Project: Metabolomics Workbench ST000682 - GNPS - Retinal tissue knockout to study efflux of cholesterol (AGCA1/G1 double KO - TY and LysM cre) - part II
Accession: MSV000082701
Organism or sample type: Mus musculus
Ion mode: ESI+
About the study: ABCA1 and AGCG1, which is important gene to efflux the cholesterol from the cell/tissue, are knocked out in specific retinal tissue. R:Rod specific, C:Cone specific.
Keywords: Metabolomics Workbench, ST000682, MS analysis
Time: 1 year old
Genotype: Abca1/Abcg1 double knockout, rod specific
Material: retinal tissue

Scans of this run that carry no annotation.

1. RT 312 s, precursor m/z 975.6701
> [975.6703,999]
> [701.5557,352]
> [391.2853,271]
> [760.5770,168]
> [798.5678,141]
> [702.5654,119]
> [760.5003,100]
> [149.0218,38]
> [59.0625,31]
> [184.0728,30]

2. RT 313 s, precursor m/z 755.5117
> [723.5406,999]
> [664.4642,301]
> [540.4706,220]
> [755.5209,139]

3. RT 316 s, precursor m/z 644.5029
> [492.4190,999]
> [644.4980,949]
> [475.2955,777]
> [363.1730,603]
> [492.3853,555]
> [436.3380,372]
> [419.2313,292]
> [391.2779,268]
> [436.3740,260]
> [492.3132,187]

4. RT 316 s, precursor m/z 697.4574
> [644.3212,999]
> [644.4863,284]
> [475.2963,184]
> [492.3989,137]
> [363.1749,127]
> [419.2368,113]
> [492.4608,76]
> [481.4271,74]
> [644.5256,67]
> [492.3217,55]

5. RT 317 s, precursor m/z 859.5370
> [828.5536,999]
> [822.5021,517]
> [599.5018,317]
> [59.0629,141]
> [184.0725,93]

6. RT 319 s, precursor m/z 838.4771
> [778.5381,999]
> [838.4733,339]
> [782.5170,113]
> [184.0726,80]
> [736.5199,50]
> [711.4956,46]

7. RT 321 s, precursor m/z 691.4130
> [679.3822,999]
> [621.3448,821]
> [413.2679,212]
> [691.4062,155]
> [301.1415,71]

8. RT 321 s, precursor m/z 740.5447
> [704.5238,999]
> [740.5461,951]
> [701.5578,489]
> [184.0732,417]
> [679.3784,238]
> [621.3425,174]
> [88.1131,149]
> [413.2681,52]
> [691.4065,52]

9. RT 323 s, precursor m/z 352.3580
> [301.1414,999]
> [352.3551,672]
> [149.0233,304]
> [74.0975,109]
> [313.1393,70]
> [205.0837,53]

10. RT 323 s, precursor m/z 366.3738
> [88.1131,999]
> [352.3582,373]
> [301.1420,293]
> [366.3711,71]
> [149.0218,40]

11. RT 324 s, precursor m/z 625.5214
> [429.3727,999]
> [625.5186,903]
> [352.3593,201]
> [505.4411,196]
> [505.3965,194]
> [301.1432,159]
> [534.4614,107]
> [339.2964,91]
> [59.0643,84]
> [429.2337,73]

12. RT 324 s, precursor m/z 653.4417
> [625.5167,999]
> [429.3700,682]
> [505.4349,205]
> [119.0863,164]
> [352.3557,114]
> [653.4437,102]
> [505.3927,95]
> [339.2938,81]
> [301.1393,77]
> [534.4501,72]
